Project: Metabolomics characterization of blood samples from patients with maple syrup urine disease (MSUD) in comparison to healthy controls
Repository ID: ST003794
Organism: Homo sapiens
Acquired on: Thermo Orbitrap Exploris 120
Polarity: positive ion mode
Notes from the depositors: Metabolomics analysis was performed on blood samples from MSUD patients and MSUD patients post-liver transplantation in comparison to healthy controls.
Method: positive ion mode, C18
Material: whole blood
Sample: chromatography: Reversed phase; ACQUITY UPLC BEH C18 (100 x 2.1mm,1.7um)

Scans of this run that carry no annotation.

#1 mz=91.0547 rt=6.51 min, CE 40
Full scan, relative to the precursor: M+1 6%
65.039 17; 91.055 100.

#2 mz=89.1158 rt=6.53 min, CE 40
72.045 100; 72.081 14; 73.048 6; 77.111 4; 89.116 85.

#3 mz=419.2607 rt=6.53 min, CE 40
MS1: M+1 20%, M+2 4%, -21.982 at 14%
303.057 1; 419.261 100.

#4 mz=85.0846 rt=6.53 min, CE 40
57.071 50; 58.066 77; 67.055 64; 69.034 69; 69.071 100.

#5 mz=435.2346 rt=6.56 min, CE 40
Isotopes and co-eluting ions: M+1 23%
57.070 31; 118.856 27; 154.121 100; 171.147 98; 233.288 32; 293.758 39.

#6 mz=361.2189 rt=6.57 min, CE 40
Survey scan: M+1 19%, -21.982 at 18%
129.018 1; 361.219 100.

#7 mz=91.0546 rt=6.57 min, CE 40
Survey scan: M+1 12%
63.024 1; 65.039 17; 91.054 100.

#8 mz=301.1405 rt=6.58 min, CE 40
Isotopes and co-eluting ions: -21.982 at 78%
57.070 6; 62.060 6; 70.065 7; 71.085 3; 88.075 7; 106.086 5; 242.102 4; 282.278 4; 284.291 6; 301.140 100.

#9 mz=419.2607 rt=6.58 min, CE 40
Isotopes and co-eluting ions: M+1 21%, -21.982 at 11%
419.260 100; 419.469 1.

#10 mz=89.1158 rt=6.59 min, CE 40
72.045 100; 72.081 14; 89.116 97.

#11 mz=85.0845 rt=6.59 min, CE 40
53.003 58; 57.071 58; 67.055 100; 69.034 62; 69.070 97.

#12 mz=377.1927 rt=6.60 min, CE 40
57.070 4; 214.917 3; 303.060 4; 359.286 4; 377.190 100.

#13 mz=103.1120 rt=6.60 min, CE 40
58.066 5; 60.081 100; 61.085 95; 75.101 5; 95.049 4.

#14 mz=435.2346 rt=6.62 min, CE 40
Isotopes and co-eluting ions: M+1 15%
57.069 1; 69.969 1; 92.943 1; 119.085 1; 154.121 4; 171.147 3; 177.157 1; 218.086 1; 435.228 100.

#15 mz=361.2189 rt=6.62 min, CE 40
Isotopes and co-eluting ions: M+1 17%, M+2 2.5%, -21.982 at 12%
361.219 100; 361.386 1; 361.431 1.

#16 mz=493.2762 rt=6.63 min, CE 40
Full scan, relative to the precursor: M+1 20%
86.096 7; 104.107 10; 104.120 2; 124.999 6; 142.905 2; 184.073 28; 303.064 13; 493.275 100.

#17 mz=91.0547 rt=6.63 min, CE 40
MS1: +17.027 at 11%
65.039 18; 73.048 1; 79.578 1; 91.055 100.

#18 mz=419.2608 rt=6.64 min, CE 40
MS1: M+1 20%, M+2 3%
418.993 1; 419.261 100; 419.466 1.

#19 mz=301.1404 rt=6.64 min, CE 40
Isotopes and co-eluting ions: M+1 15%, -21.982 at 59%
57.070 5; 62.060 2; 70.065 5; 88.076 6; 106.086 3; 284.290 3; 301.141 100.

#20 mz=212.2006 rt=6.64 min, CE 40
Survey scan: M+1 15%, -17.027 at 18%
55.055 33; 57.070 23; 69.070 52; 81.070 17; 83.086 33; 95.086 18; 97.102 32; 177.164 40; 195.174 30; 212.200 100.

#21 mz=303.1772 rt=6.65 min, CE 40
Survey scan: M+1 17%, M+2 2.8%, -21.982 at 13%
58.066 1; 88.076 1; 91.054 2; 212.237 1; 303.177 100.

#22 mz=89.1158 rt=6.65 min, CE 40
72.045 100; 72.081 11; 89.116 86.

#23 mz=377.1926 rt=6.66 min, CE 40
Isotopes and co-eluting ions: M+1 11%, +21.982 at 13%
57.070 3; 68.942 1; 85.111 1; 197.045 1; 289.118 1; 359.284 3; 377.190 100.

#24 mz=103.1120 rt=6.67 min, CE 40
58.066 7; 60.045 3; 60.081 100; 61.085 97; 75.100 5.

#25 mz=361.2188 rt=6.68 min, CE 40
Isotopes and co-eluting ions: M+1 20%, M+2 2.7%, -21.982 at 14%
361.003 1; 361.219 100; 361.385 1; 361.428 1.

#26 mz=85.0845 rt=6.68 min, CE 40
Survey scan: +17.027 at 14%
69.034 54; 69.070 100.

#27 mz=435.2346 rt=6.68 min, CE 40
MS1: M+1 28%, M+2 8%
112.895 1; 119.085 1; 149.022 1; 171.148 1; 272.269 1; 303.056 1; 393.292 1; 394.294 2; 435.230 100.

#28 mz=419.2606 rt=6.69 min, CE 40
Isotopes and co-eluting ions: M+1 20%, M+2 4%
418.992 1; 419.260 100; 419.467 1.

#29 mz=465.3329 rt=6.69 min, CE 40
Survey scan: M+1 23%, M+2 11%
69.071 13; 84.081 18; 112.897 16; 211.858 54; 294.315 100; 303.007 25; 303.089 41; 312.327 47; 317.952 11; 448.316 24.

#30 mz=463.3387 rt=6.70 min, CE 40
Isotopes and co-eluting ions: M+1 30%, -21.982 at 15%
88.112 4; 112.896 3; 114.894 1; 259.748 1; 292.299 2; 337.236 2; 351.214 5; 463.338 100.

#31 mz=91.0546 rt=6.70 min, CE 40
65.039 19; 69.204 1; 91.054 100.

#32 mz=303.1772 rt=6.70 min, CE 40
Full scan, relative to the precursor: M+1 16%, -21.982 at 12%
58.066 1; 91.055 2; 303.177 100.

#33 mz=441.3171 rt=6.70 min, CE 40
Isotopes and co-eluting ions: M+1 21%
96.056 9; 177.088 7; 179.104 52; 191.103 6; 193.119 100; 194.122 9; 195.135 6; 209.150 15; 325.234 15; 441.319 26.

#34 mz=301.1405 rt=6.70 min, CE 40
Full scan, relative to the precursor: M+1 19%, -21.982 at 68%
57.070 3; 70.065 5; 81.070 2; 88.075 5; 98.920 3; 106.086 2; 189.017 4; 282.280 2; 284.291 3; 301.141 100.

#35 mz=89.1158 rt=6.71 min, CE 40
72.045 85; 72.081 9; 89.116 100.

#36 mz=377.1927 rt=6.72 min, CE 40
57.070 2; 102.128 1; 153.075 2; 275.120 1; 303.026 2; 303.096 1; 305.120 1; 377.191 100.

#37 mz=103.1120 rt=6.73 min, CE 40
58.066 4; 60.045 3; 60.081 100; 61.084 94; 75.100 3; 95.049 3; 103.110 3.

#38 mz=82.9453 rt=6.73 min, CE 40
53.003 4; 53.039 4; 55.055 100; 82.945 16.

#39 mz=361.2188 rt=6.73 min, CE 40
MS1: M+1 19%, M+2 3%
361.003 1; 361.219 100; 361.386 1; 361.429 1.

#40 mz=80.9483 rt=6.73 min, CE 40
53.003 4; 53.039 25; 54.043 3; 65.039 4; 66.047 4; 79.055 100; 80.948 54.

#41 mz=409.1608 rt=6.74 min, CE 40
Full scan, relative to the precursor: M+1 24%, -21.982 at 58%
86.097 2; 108.120 1; 125.000 1; 173.111 1; 216.927 2; 245.754 1; 303.050 2; 409.162 100.

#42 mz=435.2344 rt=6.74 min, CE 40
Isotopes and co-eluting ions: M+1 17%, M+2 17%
71.073 1; 86.096 3; 112.895 1; 124.999 3; 209.132 1; 303.040 1; 368.694 1; 435.230 100.

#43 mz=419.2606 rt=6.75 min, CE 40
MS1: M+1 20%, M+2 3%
418.992 1; 419.260 100; 419.468 1.

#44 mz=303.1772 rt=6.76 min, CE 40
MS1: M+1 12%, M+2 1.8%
58.065 1; 91.054 2; 212.236 1; 303.177 100.

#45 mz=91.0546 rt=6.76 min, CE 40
50.532 1; 51.452 1; 52.442 1; 65.039 17; 73.557 2; 80.149 2; 80.255 2; 80.267 2; 84.474 2; 91.055 100.

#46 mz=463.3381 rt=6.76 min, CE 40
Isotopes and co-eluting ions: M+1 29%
88.113 8; 112.896 6; 114.894 4; 170.210 2; 292.300 2; 310.302 2; 337.239 2; 351.218 4; 380.683 2; 463.337 100.

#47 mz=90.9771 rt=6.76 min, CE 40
65.039 100; 80.073 10.

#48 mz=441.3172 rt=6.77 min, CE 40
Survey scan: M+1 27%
96.056 10; 177.088 5; 179.104 56; 191.103 6; 193.119 100; 194.122 7; 195.135 6; 209.151 14; 325.234 15; 441.314 34.

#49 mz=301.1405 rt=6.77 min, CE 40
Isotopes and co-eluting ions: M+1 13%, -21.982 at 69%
57.070 3; 70.066 5; 88.075 7; 96.922 3; 98.918 6; 165.128 2; 244.008 3; 301.141 100.

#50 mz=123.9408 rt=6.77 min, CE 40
55.054 45; 79.054 69; 81.070 100.

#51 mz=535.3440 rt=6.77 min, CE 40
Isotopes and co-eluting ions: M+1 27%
73.047 1; 112.895 1; 149.046 1; 281.053 1; 283.030 1; 299.063 2; 303.065 1; 477.301 2; 478.300 1; 535.344 100.

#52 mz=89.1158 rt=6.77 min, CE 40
72.045 100; 72.081 7; 89.116 100.

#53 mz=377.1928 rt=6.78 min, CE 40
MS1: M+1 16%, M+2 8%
57.070 2; 102.128 2; 269.286 1; 302.179 1; 303.046 1; 347.223 1; 359.290 1; 377.191 100.

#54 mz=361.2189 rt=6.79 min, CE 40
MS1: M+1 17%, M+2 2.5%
361.219 100; 361.388 1; 361.430 1.

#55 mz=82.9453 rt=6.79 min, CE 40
53.003 6; 53.039 4; 55.055 100; 56.050 4; 82.945 21.

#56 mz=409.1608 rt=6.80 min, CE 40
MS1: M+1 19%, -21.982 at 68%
85.932 1; 86.097 2; 86.992 2; 96.920 1; 114.892 2; 125.000 2; 303.075 2; 409.161 100.

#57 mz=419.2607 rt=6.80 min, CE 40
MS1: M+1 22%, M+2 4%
418.994 1; 419.051 1; 419.261 100.

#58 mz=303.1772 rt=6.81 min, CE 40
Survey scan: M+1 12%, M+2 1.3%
91.055 1; 212.237 1; 303.177 100.

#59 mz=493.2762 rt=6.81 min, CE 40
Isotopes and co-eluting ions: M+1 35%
88.931 1; 102.126 3; 104.106 3; 112.895 3; 114.892 2; 124.999 2; 184.072 7; 208.843 2; 303.068 2; 493.276 100.

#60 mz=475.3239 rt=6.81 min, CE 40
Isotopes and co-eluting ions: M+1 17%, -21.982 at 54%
89.060 3; 112.896 4; 133.086 4; 139.915 2; 177.088 7; 251.046 3; 305.291 2; 475.317 100.

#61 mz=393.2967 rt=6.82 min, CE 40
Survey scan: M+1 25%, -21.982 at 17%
53.895 1; 64.071 1; 134.096 5; 150.026 1; 281.172 1; 303.030 2; 303.103 1; 321.727 1; 376.261 2; 393.301 100.

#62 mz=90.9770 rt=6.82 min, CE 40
61.473 10; 65.039 100.

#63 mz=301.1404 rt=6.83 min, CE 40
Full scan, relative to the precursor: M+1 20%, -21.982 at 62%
57.070 5; 70.065 4; 71.086 2; 88.076 6; 96.922 3; 98.918 5; 106.087 3; 165.034 2; 284.296 5; 301.141 100.

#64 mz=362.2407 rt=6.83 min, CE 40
300.289 100.

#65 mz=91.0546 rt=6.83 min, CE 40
50.980 2; 51.661 2; 65.039 19; 71.418 2; 83.703 2; 91.055 100.

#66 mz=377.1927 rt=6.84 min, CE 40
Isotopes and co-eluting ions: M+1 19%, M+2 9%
57.070 2; 102.128 2; 303.077 1; 377.191 100.

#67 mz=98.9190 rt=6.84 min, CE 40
58.066 31; 81.069 23; 98.919 100.

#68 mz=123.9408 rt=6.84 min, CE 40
55.055 44; 81.071 100; 92.014 39.

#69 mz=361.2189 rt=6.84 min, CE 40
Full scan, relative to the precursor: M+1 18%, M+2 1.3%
361.003 1; 361.219 100; 361.384 1; 361.429 1.

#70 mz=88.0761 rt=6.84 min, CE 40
53.003 3; 55.055 5; 70.066 12; 72.045 19; 88.076 100.

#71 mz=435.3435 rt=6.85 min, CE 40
86.097 2; 112.896 1; 114.092 1; 124.999 1; 337.235 4; 435.344 100.

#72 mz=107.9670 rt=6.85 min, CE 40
55.055 10; 67.055 100; 81.070 24; 93.057 12.

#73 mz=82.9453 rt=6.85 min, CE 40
53.003 5; 53.039 4; 55.055 100; 56.050 4; 82.945 20.

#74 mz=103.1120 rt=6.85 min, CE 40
58.066 5; 60.081 100; 61.085 96; 75.101 4.

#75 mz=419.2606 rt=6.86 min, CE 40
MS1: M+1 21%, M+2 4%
418.992 1; 419.260 100; 419.467 1.

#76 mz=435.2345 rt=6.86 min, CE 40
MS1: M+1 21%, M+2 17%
86.098 2; 112.896 1; 114.894 1; 125.000 2; 184.075 1; 184.133 1; 209.137 1; 337.236 3; 435.236 100.

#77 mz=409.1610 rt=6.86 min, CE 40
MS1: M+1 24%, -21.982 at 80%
86.096 1; 114.892 1; 220.084 1; 303.023 1; 303.088 2; 409.162 100.

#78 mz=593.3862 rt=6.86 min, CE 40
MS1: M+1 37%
65.928 4; 65.935 3; 69.070 3; 112.895 6; 214.189 5; 256.262 3; 303.022 3; 303.088 3; 312.326 8; 593.385 100.

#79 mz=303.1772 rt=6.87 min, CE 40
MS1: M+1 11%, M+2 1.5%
58.066 1; 91.055 2; 212.236 1; 303.177 100.

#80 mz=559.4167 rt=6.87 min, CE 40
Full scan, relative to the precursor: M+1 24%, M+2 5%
96.057 7; 163.072 20; 177.088 100; 179.104 73; 193.119 81; 209.151 10; 309.203 63; 325.238 7; 441.318 49; 442.321 7.

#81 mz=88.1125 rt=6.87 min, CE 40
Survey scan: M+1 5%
53.003 1; 55.055 1; 70.066 2; 72.045 4; 88.112 100.

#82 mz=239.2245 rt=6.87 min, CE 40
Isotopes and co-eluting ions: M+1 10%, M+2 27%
60.081 7; 96.922 3; 102.128 100; 103.132 5; 116.143 4; 167.105 3; 181.119 11.

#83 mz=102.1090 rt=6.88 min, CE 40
60.045 3; 60.081 100; 61.085 4; 74.097 4.

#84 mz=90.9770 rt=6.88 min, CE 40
64.949 12; 65.039 100.

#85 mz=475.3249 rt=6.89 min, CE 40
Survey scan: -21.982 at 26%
89.060 57; 96.922 18; 112.896 50; 114.892 24; 139.914 26; 168.977 17; 177.088 100; 218.743 22; 326.225 19.

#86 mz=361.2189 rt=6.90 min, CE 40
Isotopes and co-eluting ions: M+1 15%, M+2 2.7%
361.218 100; 361.384 1; 361.429 1.

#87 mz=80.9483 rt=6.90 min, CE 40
53.039 27; 65.039 3; 79.055 100; 80.948 67.

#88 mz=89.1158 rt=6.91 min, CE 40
72.045 86; 72.081 11; 89.116 100.

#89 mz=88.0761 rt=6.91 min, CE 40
53.003 4; 55.055 6; 70.066 11; 72.045 24; 88.076 100.

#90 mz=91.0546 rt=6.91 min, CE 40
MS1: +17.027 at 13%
61.970 1; 65.039 18; 91.054 100.

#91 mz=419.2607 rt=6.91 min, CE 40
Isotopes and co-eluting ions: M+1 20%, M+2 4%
418.992 1; 419.260 100; 419.467 1.

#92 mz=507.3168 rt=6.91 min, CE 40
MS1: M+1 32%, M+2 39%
80.948 100; 303.067 6; 449.360 41; 450.364 8.

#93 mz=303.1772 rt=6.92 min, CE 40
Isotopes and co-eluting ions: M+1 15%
58.066 1; 91.054 4; 212.237 1; 303.177 100.

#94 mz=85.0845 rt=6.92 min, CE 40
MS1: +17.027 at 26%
57.070 74; 58.066 100; 67.055 87.

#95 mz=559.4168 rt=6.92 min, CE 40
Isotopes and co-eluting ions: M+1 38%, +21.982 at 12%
96.057 13; 163.072 17; 177.088 100; 179.104 64; 193.119 81; 309.203 61; 310.208 8; 325.238 9; 441.317 50; 442.326 9.

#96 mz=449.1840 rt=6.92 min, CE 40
337.234 100.

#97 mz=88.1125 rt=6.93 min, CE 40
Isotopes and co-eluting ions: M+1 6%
53.003 1; 55.055 1; 70.066 1; 72.045 3; 88.112 100.

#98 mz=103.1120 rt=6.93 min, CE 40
58.065 4; 60.045 3; 60.081 100; 61.085 96; 75.100 4.

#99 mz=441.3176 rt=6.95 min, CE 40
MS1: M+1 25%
96.056 11; 177.088 7; 179.104 55; 193.119 100; 194.121 6; 195.134 6; 209.151 14; 251.161 5; 325.233 13; 441.323 26.

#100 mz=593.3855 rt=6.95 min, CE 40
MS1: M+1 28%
65.928 4; 103.030 3; 379.397 2; 535.344 4; 593.385 100.

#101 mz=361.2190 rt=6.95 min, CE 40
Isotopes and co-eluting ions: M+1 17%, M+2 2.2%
361.219 100; 361.385 1; 361.430 1.

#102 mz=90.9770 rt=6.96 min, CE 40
50.046 6; 65.039 100; 80.147 7; 85.511 7.

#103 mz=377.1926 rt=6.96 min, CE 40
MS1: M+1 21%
57.070 2; 73.996 1; 102.128 2; 212.270 2; 303.027 3; 359.291 2; 377.192 100.

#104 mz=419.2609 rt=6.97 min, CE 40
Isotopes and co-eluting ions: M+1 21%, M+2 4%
418.995 1; 419.261 100; 419.465 1.

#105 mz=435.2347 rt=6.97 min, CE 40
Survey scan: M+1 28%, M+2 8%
86.096 1; 125.000 1; 209.134 2; 210.139 2; 321.269 1; 435.232 100.

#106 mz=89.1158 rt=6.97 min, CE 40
72.045 68; 72.081 12; 89.116 100.

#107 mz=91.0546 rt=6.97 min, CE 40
65.039 20; 73.814 1; 89.039 1; 91.055 100.

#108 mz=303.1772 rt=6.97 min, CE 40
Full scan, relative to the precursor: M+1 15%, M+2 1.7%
58.066 1; 91.055 3; 212.237 1; 303.177 100.

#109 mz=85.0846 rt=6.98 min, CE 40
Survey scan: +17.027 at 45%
57.070 81; 58.066 65; 67.055 85; 69.070 100.

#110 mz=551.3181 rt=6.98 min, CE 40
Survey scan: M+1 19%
186.010 84; 217.922 100; 402.302 87.

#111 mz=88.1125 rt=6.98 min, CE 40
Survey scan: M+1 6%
55.055 1; 60.045 1; 70.066 2; 72.045 3; 88.112 100.

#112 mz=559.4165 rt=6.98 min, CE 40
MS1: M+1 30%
96.056 7; 163.073 15; 177.088 100; 179.104 63; 193.119 81; 309.203 58; 310.207 8; 325.235 8; 367.242 7; 441.318 42.

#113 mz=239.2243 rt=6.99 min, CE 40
60.081 7; 102.128 100; 103.132 5; 116.144 4; 167.105 4; 181.119 13.

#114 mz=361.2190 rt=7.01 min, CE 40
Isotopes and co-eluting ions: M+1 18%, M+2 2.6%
361.004 1; 361.219 100; 361.385 1; 361.428 1.

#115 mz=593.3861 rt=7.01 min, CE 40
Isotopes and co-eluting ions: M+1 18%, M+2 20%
65.927 4; 65.935 4; 69.945 2; 112.894 2; 385.060 2; 535.340 6; 593.386 100.

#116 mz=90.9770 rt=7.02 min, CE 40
51.287 9; 65.039 100.

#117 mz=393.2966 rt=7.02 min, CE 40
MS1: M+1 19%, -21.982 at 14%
57.071 2; 134.096 51; 322.255 8; 323.259 3; 393.299 100.

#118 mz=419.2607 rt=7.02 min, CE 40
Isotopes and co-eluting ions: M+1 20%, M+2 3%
418.992 1; 419.050 1; 419.260 100.
